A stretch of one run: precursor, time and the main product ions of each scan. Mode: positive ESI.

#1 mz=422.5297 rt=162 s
strong (>30%): 149.013 377.024 386.019
medium (5-30%): 86.977 112.990 131.002 167.025 184.966 190.976 243.941 247.943 253.126 272.932 309.946 313.202 346.918 350.952 355.950

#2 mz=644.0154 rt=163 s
strong (>30%): 644.010
medium (5-30%): 253.909 336.956 339.177 344.993 355.016 374.140 383.783 390.831 393.035 400.669 468.067 474.181 502.991 546.841 554.806 566.736 623.038

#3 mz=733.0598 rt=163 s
strong (>30%): 622.027 644.011
medium (5-30%): 131.001 149.012 167.027 234.930 308.003 342.078 354.851 376.463 376.698 376.768 377.020 444.986 517.842 522.010 602.029 623.024

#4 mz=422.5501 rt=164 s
strong (>30%): 131.003 149.013 167.025 377.022
medium (5-30%): 136.010 173.151 185.032 229.928 287.948 289.948 304.267 309.951 318.284 373.971 377.824 378.026 386.023 397.030

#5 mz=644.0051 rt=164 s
strong (>30%): 235.978 275.082 291.006 322.933 352.959 422.767 434.013 498.989 528.936 570.925 602.032 615.956 640.995
medium (5-30%): 133.978 439.205 466.836 540.004 608.999

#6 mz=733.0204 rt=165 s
strong (>30%): 622.024
medium (5-30%): 131.002 149.012 167.023 268.889 341.276 352.967 376.750 376.977 377.019 386.019 448.919 558.023 582.012 602.015 623.035 644.007 645.030

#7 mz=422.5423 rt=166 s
strong (>30%): 131.002 377.014
medium (5-30%): 112.990 137.011 149.014 167.025 245.933 285.143 289.941 295.997 328.996 331.950 332.942 342.038 376.464 386.018 397.023 398.833

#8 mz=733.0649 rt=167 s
strong (>30%): 149.012 377.017 622.025 644.021
medium (5-30%): 131.004 223.061 376.012 376.748 414.060 477.991 528.938 540.018 562.029 602.020 623.025 641.011 641.518 680.292

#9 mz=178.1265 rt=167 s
strong (>30%): 112.941 119.046 120.050 146.917 147.961 149.014 157.996 166.107 167.022
medium (5-30%): 159.078

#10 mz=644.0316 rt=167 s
strong (>30%): 180.892 204.975 275.920 319.153 333.079 339.164 350.821 353.043 374.869 378.009 386.816 482.773 503.868 531.135 588.304 604.279 622.029 641.008

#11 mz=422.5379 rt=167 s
strong (>30%): 131.000 149.010 167.022 377.018
medium (5-30%): 100.994 119.009 168.023 170.027 256.982 268.987 331.217 349.965 357.042 376.965 379.749 393.971 397.026 397.968

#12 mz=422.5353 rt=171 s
strong (>30%): 130.999 149.010 377.020 386.022
medium (5-30%): 112.991 182.886 183.955 205.984 270.888 271.931 285.954 289.910 289.938 300.894 318.685 328.994 350.945 406.844

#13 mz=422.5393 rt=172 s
strong (>30%): 130.999 149.012 167.024 377.020 386.019
medium (5-30%): 133.102 150.015 188.956 267.942 287.947 290.882 290.932 329.053 360.423 372.322 375.966 376.350 397.029

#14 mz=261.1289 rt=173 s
strong (>30%): 261.130
medium (5-30%): 131.001 142.038 149.014 153.005 167.020 184.984 186.987 188.977 189.044 198.185 198.901 204.086 204.993 211.896 223.049 255.036
weak (<5%): 219.096

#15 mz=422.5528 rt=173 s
strong (>30%): 149.012 167.022 377.019
medium (5-30%): 131.003 204.972 230.984 246.916 247.931 248.920 300.992 321.292 322.880 336.954 353.960 376.754 382.282 386.028 395.016

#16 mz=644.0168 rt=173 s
strong (>30%): 644.012
medium (5-30%): 195.001 228.983 229.826 263.023 276.869 322.882 456.505 462.404 490.341 503.048 514.836 515.161 551.147 554.099 602.015 622.037 640.996

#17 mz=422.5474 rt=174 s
strong (>30%): 131.000 147.000 149.012 167.024 248.977 272.927 327.003 351.954 377.017 393.964 394.884
medium (5-30%): 78.970 119.001 164.926 333.151 353.404 384.652 397.958

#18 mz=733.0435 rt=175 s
strong (>30%): 131.002 149.012 377.017 622.029 644.014
medium (5-30%): 115.035 169.025 289.937 342.759 352.910 386.022 413.973 417.326 425.011 540.002 562.013 582.007 623.035

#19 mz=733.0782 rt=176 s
strong (>30%): 149.012 377.019 602.022 622.029
medium (5-30%): 131.001 167.021 287.946 289.953 378.160 386.021 397.027 539.995 603.041 621.849 623.036 624.038 644.015 644.954

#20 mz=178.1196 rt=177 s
strong (>30%): 85.003 112.041 119.047 121.035 123.080 131.000 133.039 149.014 153.178 159.959
medium (5-30%): 88.936 91.054 98.974 118.978 134.028 137.014 167.002 169.984

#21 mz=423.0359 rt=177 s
strong (>30%): 112.989 149.013 151.013 167.025 245.936 288.927 377.014 386.024
medium (5-30%): 143.948 185.036 209.954 236.082 247.933 248.917 265.954 376.945 394.236 397.031

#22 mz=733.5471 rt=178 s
strong (>30%): 377.011 622.029 644.002
medium (5-30%): 131.002 149.013 168.026 168.961 246.916 265.080 331.956 397.031 475.976 477.981 541.005 602.025 623.021 645.041 663.312

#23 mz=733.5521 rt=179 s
strong (>30%): 377.016 622.028
medium (5-30%): 131.001 149.014 167.022 216.935 242.928 247.936 366.668 520.006 540.003 557.997 582.017 602.030 623.029 641.007 643.997 669.685

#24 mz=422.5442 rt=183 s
strong (>30%): 131.001 149.013 167.024 311.955 376.331 377.014 397.031
medium (5-30%): 254.968 267.718 274.935 310.196 331.217 360.968 375.207 376.758 378.713 385.027 391.989

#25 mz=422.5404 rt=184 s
strong (>30%): 131.000 149.012 377.019
medium (5-30%): 141.025 150.994 167.023 168.001 169.986 206.992 218.865 290.927 324.332 331.952 373.965 386.033 393.981 400.751 411.982

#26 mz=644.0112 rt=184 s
strong (>30%): 644.011
medium (5-30%): 568.455 583.308 602.002 622.027 641.011 641.300
weak (<5%): 212.985 245.936 314.938 361.893 454.953 473.131 474.912 506.982 534.745 551.091 641.257

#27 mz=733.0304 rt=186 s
strong (>30%): 377.022 622.027
medium (5-30%): 115.038 149.012 167.028 287.047 290.172 336.965 386.026 418.959 558.029 601.994 602.033 621.961 623.028 643.934 644.009 644.775

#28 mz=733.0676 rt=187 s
strong (>30%): 377.015 622.030 644.007
medium (5-30%): 125.993 132.004 149.012 326.962 378.745 386.022 398.045 520.001 562.011 602.013 619.696 623.036 624.032 641.004 654.774

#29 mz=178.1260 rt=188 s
strong (>30%): 119.049 149.011 167.024
medium (5-30%): 82.980 116.989 127.013 130.997 132.008 138.963 141.951 148.990 151.977 155.031 174.975

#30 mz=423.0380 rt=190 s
strong (>30%): 131.002 149.009 167.023 377.016
medium (5-30%): 123.994 153.008 227.989 245.935 267.935 288.988 340.023 351.968 355.953 375.963 376.439 393.975 397.031 413.981

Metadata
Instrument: maXis
Study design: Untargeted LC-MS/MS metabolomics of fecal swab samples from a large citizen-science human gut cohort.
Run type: blank
Data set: AmericanGut3K dataset
